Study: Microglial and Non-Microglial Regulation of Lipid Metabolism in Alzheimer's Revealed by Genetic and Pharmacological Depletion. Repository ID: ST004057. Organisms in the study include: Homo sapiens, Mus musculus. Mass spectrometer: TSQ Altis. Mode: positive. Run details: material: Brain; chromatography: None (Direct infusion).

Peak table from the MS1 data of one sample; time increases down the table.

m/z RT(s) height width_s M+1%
659.4 368 3.1e5 14 -
639.0 368 3.2e5 13 -
778.0 369 3.9e5 22 -
642.2 369 3.2e5 24 -
660.3 369 3.0e5 6 -
779.5 370 5.5e5 35 -
776.9 370 3.8e5 5 -
708.5 370 3.4e5 10 -
677.4 370 3.3e5 37 -
676.3 370 3.1e5 15 -
733.1 371 3.0e5 11 -
639.4 372 3.9e5 79 -
616.3 372 4.3e5 4 -
884.5 372 4.0e5 23 -
860.6 372 3.9e5 21 -
641.7 373 3.0e5 22 -
643.9 374 3.2e5 22 -
965.8 374 3.1e5 4 -
650.5 375 3.1e5 22 -
684.4 375 3.1e5 38 -
863.5 375 3.1e5 38 -
642.5 376 3.8e5 18 -
845.6 376 3.4e5 30 -
643.4 376 3.3e5 14 -
608.8 376 3.3e5 18 -
716.6 376 3.2e5 10 -
810.6 376 4.7e5 6 -
730.7 376 4.1e5 17 -
871.4 376 3.2e5 21 -
745.3 377 3.4e5 18 -
750.8 378 3.8e5 28 -
858.6 379 4.0e5 55 -
952.8 379 3.5e5 8 76
667.3 379 3.1e5 20 -
943.7 380 5.2e5 322 -
943.1 380 3.4e5 12 -
749.6 380 3.6e5 3 -
744.7 380 3.2e5 6 -
867.5 382 3.6e5 53 -
860.3 382 3.3e5 11 -
896.4 382 3.3e5 11 -
723.6 384 7.0e5 6 -
707.4 384 3.8e5 34 -
679.6 384 6.4e5 5 -
636.5 384 4.1e5 7 -
625.4 384 4.0e5 16 -
927.6 384 3.8e5 19 -
959.4 385 3.2e5 7 85
776.7 387 5.0e5 10 -
666.6 387 3.7e5 17 -
864.5 387 3.5e5 34 -
878.5 388 3.3e5 87 -
921.5 388 3.2e5 100 -
632.4 389 5.6e5 5 -
915.6 389 3.6e5 42 -
637.7 389 3.2e5 6 -
625.1 390 5.1e5 26 -
962.7 391 3.1e5 33 -
734.9 392 3.8e5 11 -
609.3 392 3.9e5 32 -
943.6 392 3.5e5 16 -
601.1 393 5.6e5 5 -
649.4 394 3.7e5 5 -
772.2 394 3.5e5 5 -
755.2 395 3.5e5 6 -
698.7 395 3.2e5 14 -
631.5 396 4.5e5 13 -
602.9 396 3.5e5 19 -
716.4 396 3.3e5 15 -
708.8 396 3.2e5 19 -
874.5 396 3.3e5 80 -
641.3 396 3.1e5 22 -
639.6 397 3.0e5 19 -
901.6 398 3.6e5 47 -
731.9 398 3.3e5 15 -
821.2 398 3.1e5 8 -
670.4 398 3.1e5 49 -
627.5 399 3.1e5 12 -
832.3 400 4.1e5 9 -
748.4 400 4.0e5 40 -
629.3 400 3.4e5 54 -
838.8 400 3.9e5 5 -
868.0 403 3.1e5 8 -
605.9 404 3.7e5 6 -
754.0 404 5.7e5 11 -
882.6 405 3.8e5 22 -
637.6 406 3.3e5 11 -
876.7 407 3.1e5 22 -
858.3 408 3.0e5 6 -
832.1 409 3.7e5 8 78
708.0 409 3.1e5 18 -
608.9 409 3.0e5 12 -
675.3 410 3.3e5 17 -
659.7 410 3.1e5 30 -
640.3 410 3.1e5 23 -
836.3 411 3.7e5 10 -
641.3 411 3.1e5 7 -
669.6 412 3.4e5 8 -
727.4 412 3.4e5 30 -
748.3 414 4.5e5 14 -
